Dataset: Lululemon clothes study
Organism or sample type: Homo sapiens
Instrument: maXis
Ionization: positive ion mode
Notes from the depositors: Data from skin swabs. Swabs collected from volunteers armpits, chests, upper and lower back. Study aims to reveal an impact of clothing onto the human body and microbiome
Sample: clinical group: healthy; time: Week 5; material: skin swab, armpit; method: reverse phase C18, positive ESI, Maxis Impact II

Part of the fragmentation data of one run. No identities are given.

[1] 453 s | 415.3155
strong at m/z 115.111, 117.091, 175.132.
medium at m/z 173.152, 233.175.
weak at m/z 97.063, 99.080, 101.095, 115.076, 118.095, 135.102, 176.137, 234.180, 251.186, 291.217, 309.226, 349.260, 367.267.

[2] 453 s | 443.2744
strong at m/z 115.112, 207.012, 443.275.
medium at m/z 135.080, 173.154, 178.026, 189.003, 191.019, 209.032, 247.045, 249.043, 251.058, 304.106, 305.090, 309.046, 347.137, 366.137, 420.196.

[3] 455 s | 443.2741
strong at m/z 115.110, 173.149, 191.016, 247.045, 308.109, 425.195, 443.276.
medium at m/z 161.011, 167.004, 174.138, 192.025, 209.032, 246.070, 248.041, 249.038, 251.056, 291.091, 423.194.

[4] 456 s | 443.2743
strong at m/z 247.050, 249.062, 443.278.
medium at m/z 97.104, 115.112, 130.980, 162.975, 173.150, 188.020, 191.005, 203.097, 232.115, 248.053, 291.149, 348.134, 365.138, 375.124, 395.445.

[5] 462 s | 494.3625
strong at m/z 101.096, 117.089, 157.122, 175.132.
medium at m/z 99.081, 115.074, 118.091, 155.100, 158.121, 175.180, 177.155, 211.064, 233.174, 283.182, 305.133, 349.246, 434.776, 466.817.

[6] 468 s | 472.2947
strong at m/z 115.108, 209.029, 247.044, 289.091, 305.086, 472.298.
medium at m/z 154.056, 160.974, 173.021, 173.155, 189.006, 207.019, 249.061, 262.063, 262.085, 365.155, 365.213, 415.759.

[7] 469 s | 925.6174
strong at m/z 925.620.
medium at m/z 341.931, 472.299, 678.993, 922.010, 923.008.
weak at m/z 229.935, 238.955, 247.941, 259.939, 319.942, 358.930, 466.834, 563.974, 570.712, 676.002, 790.034, 814.040.

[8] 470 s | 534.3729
strong at m/z 99.080, 117.091, 157.122, 175.132, 215.163, 233.175.
medium at m/z 81.031, 115.076, 158.123, 206.135, 216.163, 234.180, 235.160, 273.204, 274.208, 291.217, 371.238, 429.286.

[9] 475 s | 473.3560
strong at m/z 115.111, 117.090, 173.153, 175.132, 233.175.
medium at m/z 99.080, 101.095, 115.076, 118.094, 176.137, 234.178, 291.216.
weak at m/z 87.044, 116.113, 135.099, 137.106, 174.157, 349.252.

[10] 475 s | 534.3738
strong at m/z 117.090, 157.122, 175.132, 233.173, 512.313.
medium at m/z 81.031, 159.137, 206.157, 215.167, 255.155, 291.208, 292.221, 371.242, 394.721, 429.284, 455.255, 470.326, 487.337.

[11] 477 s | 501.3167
strong at m/z 115.111, 175.132, 247.048, 501.320.
medium at m/z 117.091, 145.051, 161.012, 173.153, 191.016, 209.027, 249.041, 249.070, 307.103, 365.141, 463.215, 481.239, 484.236, 499.309.

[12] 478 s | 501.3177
strong at m/z 115.112, 173.153, 247.046, 499.814, 501.322.
medium at m/z 175.160, 189.995, 209.031, 211.030, 231.198, 250.051, 251.063, 263.075, 291.095, 305.094, 307.105, 365.137, 423.193.

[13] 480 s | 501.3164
strong at m/z 501.317.
medium at m/z 115.109, 160.973, 173.154, 175.133, 191.023, 207.017, 209.017, 233.171, 247.049, 249.062, 251.048, 305.088, 307.105, 309.105, 313.207, 365.137, 463.205.

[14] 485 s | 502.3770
strong at m/z 115.112, 117.091, 173.153, 175.132, 233.174.
medium at m/z 99.079, 101.096, 115.075, 118.093, 251.181, 291.219, 407.309.
weak at m/z 116.078, 159.136, 176.134, 177.139, 231.154, 367.269.

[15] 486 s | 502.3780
strong at m/z 115.111, 117.090, 173.153, 175.132.
medium at m/z 101.096, 115.075, 233.174, 291.216.
weak at m/z 99.078, 116.114, 118.093, 159.137, 174.157, 176.134, 231.196, 234.179, 349.260, 407.302.

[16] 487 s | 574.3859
strong at m/z 574.389.
medium at m/z 99.077, 151.116, 157.122, 215.166, 233.050, 291.217, 300.134, 448.262, 454.779, 513.797, 515.858, 519.546, 523.357, 523.855, 524.357, 540.937, 572.377.

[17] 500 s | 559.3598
strong at m/z 115.111, 173.154, 559.367.
medium at m/z 101.094, 107.072, 117.091, 159.147, 175.132, 233.179, 246.067, 247.047, 249.061, 305.089, 307.101, 412.731, 423.188, 554.377, 557.751.

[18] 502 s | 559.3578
strong at m/z 115.112, 175.132, 559.365.
medium at m/z 97.065, 99.083, 115.068, 162.971, 173.153, 174.151, 233.171, 247.046, 249.048, 291.085, 305.088, 319.183, 405.176, 406.199, 445.224.

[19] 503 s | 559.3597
strong at m/z 173.152, 559.364.
medium at m/z 115.111, 117.090, 175.131, 189.005, 191.016, 191.158, 203.091, 233.173, 247.052, 249.062, 291.216, 309.057, 319.190, 365.144, 368.142, 369.126.

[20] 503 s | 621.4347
strong at m/z 99.080, 117.090, 157.122, 233.173.
medium at m/z 115.076, 158.126, 159.138, 175.134, 176.137, 215.163, 291.217, 331.250, 349.260, 371.244, 407.303, 429.283, 527.362.
weak at m/z 81.030.

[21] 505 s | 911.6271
strong at m/z 909.652.
medium at m/z 115.114, 299.868, 505.323, 512.944, 554.889, 581.393, 581.888, 582.436, 582.892, 583.917, 649.415, 667.489, 700.487, 700.998, 712.949, 745.700, 754.333.

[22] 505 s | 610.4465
strong at m/z 87.049, 99.079, 117.089, 157.122, 175.133, 407.291.
medium at m/z 138.066, 173.115, 233.167, 291.217, 307.157, 309.232, 380.897, 465.325, 547.632, 583.405, 583.446, 590.030.

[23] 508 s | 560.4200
strong at m/z 115.111, 117.091, 173.153, 175.133, 233.175.
medium at m/z 101.095, 115.075, 174.154, 291.215.
weak at m/z 99.080, 116.114, 118.094, 135.101, 176.135, 231.194, 234.178, 349.260, 407.299.

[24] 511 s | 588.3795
strong at m/z 173.152, 588.383.
medium at m/z 115.109, 117.087, 175.138, 209.009, 217.189, 231.192, 233.175, 247.043, 251.051, 289.093, 298.194, 307.104, 347.128, 365.140, 407.304, 541.255.

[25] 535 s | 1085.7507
strong at m/z 1083.771.
medium at m/z 116.111, 117.086, 234.192, 445.265, 563.370, 600.491, 640.453, 640.935, 640.983, 717.519, 853.591, 912.606, 970.660, 1025.746, 1083.662, 1083.978, 1084.195.

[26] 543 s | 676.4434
strong at m/z 115.075, 115.113, 117.092, 173.152, 305.088, 409.314, 676.438.
medium at m/z 99.073, 174.146, 175.134, 231.160, 249.061, 249.207, 309.231, 363.137, 601.423, 655.352, 672.979.

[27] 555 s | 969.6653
strong at m/z 967.683.
medium at m/z 197.055, 399.268, 659.456, 699.007, 715.973, 726.992, 727.599, 853.378, 853.594, 896.387, 954.460, 967.620, 967.938.
weak at m/z 339.039, 818.539.

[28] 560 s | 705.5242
strong at m/z 115.111, 117.090, 173.153, 175.131, 233.174.
medium at m/z 101.094, 115.073, 118.094, 174.157, 176.136, 231.195, 291.216, 349.260, 407.302.
weak at m/z 99.079, 135.105, 234.177, 465.341.

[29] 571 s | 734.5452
strong at m/z 115.111, 117.091, 173.152, 175.132, 233.174.
medium at m/z 101.095, 115.075, 135.096, 174.157, 176.136, 231.197, 232.201, 234.179, 291.218, 349.260, 407.299, 465.336, 523.388.

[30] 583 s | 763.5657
strong at m/z 115.111, 117.090, 173.153, 175.134.
medium at m/z 101.095, 174.158, 191.164, 231.196, 233.174, 289.236, 291.215, 407.296, 465.332.
weak at m/z 118.094, 159.136, 176.136, 234.178, 255.205.

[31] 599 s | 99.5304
strong at m/z 79.016, 88.022, 97.027.
medium at m/z 77.999, 82.020, 84.958, 88.004, 88.999, 90.019, 97.009, 97.048, 98.007.
